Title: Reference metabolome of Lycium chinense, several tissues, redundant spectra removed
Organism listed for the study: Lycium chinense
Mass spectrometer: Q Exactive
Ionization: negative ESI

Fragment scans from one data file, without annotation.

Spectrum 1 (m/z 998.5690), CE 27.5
85.030 100
87.890 47
88.894 38
91.984 34
103.004 45
122.131 36
129.020 58
229.081 47
426.801 44

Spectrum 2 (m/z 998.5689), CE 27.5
158.824 78
262.222 73
273.214 61
421.883 100
432.969 81
482.765 79
508.288 81
514.996 75
608.992 89

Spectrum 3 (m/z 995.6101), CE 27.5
78.959 7
140.012 2
196.038 1
214.049 3
279.233 100
280.236 6
476.278 46
477.281 4

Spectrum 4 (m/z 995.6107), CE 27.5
78.959 24
140.012 6
152.996 2
196.038 10
214.049 2
279.233 100
280.236 6
476.278 92
477.281 7

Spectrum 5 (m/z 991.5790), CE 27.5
78.959 8
140.012 2
152.996 1
196.038 1
214.049 4
277.217 100
278.220 5
474.262 54
475.266 4

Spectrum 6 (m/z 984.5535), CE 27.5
69.187 100
78.919 17
88.988 12
98.207 23
390.091 10

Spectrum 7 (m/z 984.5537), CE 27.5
96.960 70
309.207 100
397.135 47
415.146 48
491.859 48
572.676 45
763.798 46
915.264 47

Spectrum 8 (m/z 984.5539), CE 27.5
78.919 100
225.008 32
277.217 44
287.225 28

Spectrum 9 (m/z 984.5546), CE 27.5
105.019 100
107.062 85
195.768 82
249.187 84
343.152 77
469.806 89

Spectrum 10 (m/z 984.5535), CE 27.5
71.013 45
78.919 100
113.024 48
136.123 37
230.042 46
281.855 42
386.975 45
982.455 51

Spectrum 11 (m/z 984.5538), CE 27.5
70.952 82
70.956 100
76.889 47
78.919 49
88.988 66
127.873 42
165.949 46
183.134 60
315.100 49
567.595 48
751.816 58
880.308 52
967.136 53

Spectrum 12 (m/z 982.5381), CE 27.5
71.014 60
78.959 57
152.995 37
185.118 47
188.938 33
255.232 69
274.250 34
277.217 100
397.134 43
664.529 45

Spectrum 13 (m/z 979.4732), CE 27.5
68.996 2
73.029 14
99.009 2
99.926 17
112.986 1
116.929 100
117.019 19
117.929 3

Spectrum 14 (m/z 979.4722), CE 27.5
68.996 1
73.030 14
99.009 2
99.926 16
112.986 1
116.929 100
117.019 22
117.929 4

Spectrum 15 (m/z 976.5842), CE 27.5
70.641 100
78.741 35
79.715 32
124.589 33
256.965 39
295.606 36
317.189 34
472.327 38

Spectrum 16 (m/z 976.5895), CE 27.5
78.959 35
96.970 2
152.996 44
171.006 13
227.033 3
245.043 60
246.046 1
253.217 30
254.221 1
277.217 5
278.221 3
445.234 2
446.240 1
481.257 100
482.260 8
529.301 1
530.304 1

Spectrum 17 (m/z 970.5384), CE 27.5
69.244 100
80.375 14
100.563 14
122.774 14
169.681 13
223.974 16
358.633 14
371.551 17
433.671 16
471.967 16

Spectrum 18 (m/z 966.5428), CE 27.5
385.123 60
578.168 57
701.743 68
713.167 57
741.495 100

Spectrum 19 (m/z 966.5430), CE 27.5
70.051 31
78.959 43
88.988 14
113.024 8
152.996 50
245.043 21
255.233 100
256.237 29
277.217 11
397.132 12
481.258 34
482.262 37
483.272 78
484.277 19

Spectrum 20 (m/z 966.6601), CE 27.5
96.960 2
128.994 1
209.938 2
402.916 1
406.814 2
468.933 2
572.714 2
581.176 2
705.743 2
905.669 3
906.674 11
966.660 100

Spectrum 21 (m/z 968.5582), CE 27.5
88.988 83
152.996 56
166.999 49
255.232 92
256.236 100
277.217 84
734.217 65
827.406 53
878.358 57

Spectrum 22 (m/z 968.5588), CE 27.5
69.958 100
88.988 81
89.096 30
116.979 28
123.981 27
132.001 32
167.184 35
293.212 69
294.216 49
483.272 32
629.349 32
738.573 34

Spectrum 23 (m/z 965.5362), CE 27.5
71.014 1
78.959 43
88.988 4
96.960 2
96.970 4
152.996 61
153.999 2
171.006 8
175.211 1
227.032 5
245.043 32
246.047 1
249.150 1
253.217 11
254.220 2
255.233 98
256.236 6
277.219 3
289.181 2
291.196 2
307.190 2
325.183 2
481.257 100
482.260 21
483.272 85
484.274 7
615.652 1
951.170 1

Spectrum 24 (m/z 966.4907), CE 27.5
78.918 38
80.917 95
146.939 67
167.946 32
203.959 65
209.118 100
212.235 30
267.329 34
277.217 35
284.784 39
538.957 35
686.580 35
859.746 35
877.238 45

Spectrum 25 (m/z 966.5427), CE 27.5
78.959 44
88.988 4
96.970 3
151.805 3
151.817 3
152.996 65
153.999 5
169.800 3
171.007 6
189.143 3
227.034 4
245.043 18
246.046 3
253.217 8
255.233 100
256.236 32
277.217 4
397.137 4
434.106 3
463.223 3
481.258 36
482.261 42
483.273 74
484.277 34
486.020 3
629.218 4

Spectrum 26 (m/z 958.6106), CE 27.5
71.162 100
75.180 42
80.148 41
173.277 46
183.620 51

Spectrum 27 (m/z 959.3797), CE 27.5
79.957 4
96.960 100
114.934 1
329.233 3

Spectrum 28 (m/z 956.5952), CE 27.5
69.383 100
71.370 12
81.200 15
88.988 31
108.394 11
665.738 16

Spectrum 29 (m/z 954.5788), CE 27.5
70.965 100
88.069 48
195.094 47
237.847 52
309.186 49
357.066 50

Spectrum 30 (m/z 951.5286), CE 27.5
87.009 3
88.004 2
88.988 100
89.024 12
249.186 2
611.344 3
612.348 1
629.353 2

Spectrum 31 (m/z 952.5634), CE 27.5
69.995 100
219.856 26
233.800 22
931.576 26

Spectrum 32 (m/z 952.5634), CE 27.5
70.802 91
79.138 100
98.082 90
178.085 100
229.481 89

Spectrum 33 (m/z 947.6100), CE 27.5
78.959 20
122.001 1
140.012 5
152.996 2
196.038 9
214.047 2
255.233 100
256.236 6
452.278 76
453.281 7

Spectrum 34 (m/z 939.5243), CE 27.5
71.014 5
73.030 1
75.009 3
85.030 3
89.024 1
101.024 4
113.025 3
277.217 12
278.222 2
303.233 3
311.217 1
481.278 2
716.405 1
741.495 100
742.497 21
864.393 1
939.524 2

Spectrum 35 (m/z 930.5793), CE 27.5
65.927 52
70.846 100
133.789 50
148.990 56
170.683 55
732.635 60

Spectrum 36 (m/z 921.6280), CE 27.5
71.014 2
71.050 1
89.024 2
97.029 3
99.009 9
101.024 2
113.025 1
119.035 1
125.097 3
142.027 1
163.113 5
181.123 13
199.134 9
207.103 24
208.106 1
225.113 36
226.116 2
243.124 100
244.127 6
677.335 1
677.495 2

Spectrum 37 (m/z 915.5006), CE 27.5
78.959 33
80.965 1
96.969 3
134.047 1
150.980 1
152.996 49
171.006 13
227.033 3
245.043 55
246.046 1
253.217 27
254.220 2
433.235 3
481.257 100
482.261 11

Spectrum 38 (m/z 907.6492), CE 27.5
81.034 1
83.050 3
97.066 2
125.097 1
127.113 2
153.093 1
167.144 1
171.103 3
183.138 1
185.072 1
209.118 2
211.134 8
225.160 2
229.063 2
229.107 3
229.144 100
230.148 5
451.329 1
677.497 36
678.500 7

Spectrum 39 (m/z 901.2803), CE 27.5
71.014 2
79.957 1
96.960 43
98.956 14
98.964 2
99.926 39
100.926 2
100.933 1
101.024 1
115.921 37
116.929 100
117.929 5
141.936 2
142.944 2
170.939 1
174.934 1
184.918 5
186.934 1
533.223 3
575.232 2
693.257 2
735.269 1
753.282 2
771.296 1
813.303 3
815.283 2
857.293 3
901.279 3

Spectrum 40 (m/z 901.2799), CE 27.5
71.014 2
79.957 2
96.960 66
97.959 1
98.956 21
98.964 4
99.926 45
100.926 2
100.934 2
115.921 38
116.929 100
117.929 5
141.937 3
142.944 3
156.923 1
184.919 4
242.960 2
259.962 2
533.226 3
575.231 2
693.261 2
735.270 3
753.280 3
771.294 1
813.299 2
815.287 2
857.290 3
901.279 4

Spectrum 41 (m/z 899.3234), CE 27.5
79.957 4
96.960 100
114.934 1

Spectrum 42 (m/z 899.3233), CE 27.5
79.957 4
96.960 100

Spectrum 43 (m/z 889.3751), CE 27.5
78.959 9
79.957 4
96.960 100

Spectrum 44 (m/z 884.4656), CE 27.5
61.988 100
134.047 1
209.118 1

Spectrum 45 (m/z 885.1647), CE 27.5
69.972 1
79.957 4
96.960 100
271.025 5
299.020 9
300.026 2
301.036 2
462.080 2
625.142 1
787.193 7
788.198 1

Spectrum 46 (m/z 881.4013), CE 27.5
61.988 2
88.988 100
89.991 1
791.406 1

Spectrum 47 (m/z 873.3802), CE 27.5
78.959 12
79.957 4
94.981 1
96.960 100
96.969 14

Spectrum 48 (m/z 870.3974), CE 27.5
61.988 100

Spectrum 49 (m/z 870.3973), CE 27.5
61.988 100

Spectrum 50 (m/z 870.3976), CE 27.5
61.988 100
121.029 1
645.348 2

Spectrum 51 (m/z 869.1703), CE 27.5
78.959 2
79.957 4
96.960 100
255.030 3
283.025 4
284.033 4
285.040 4
609.146 7
610.148 1
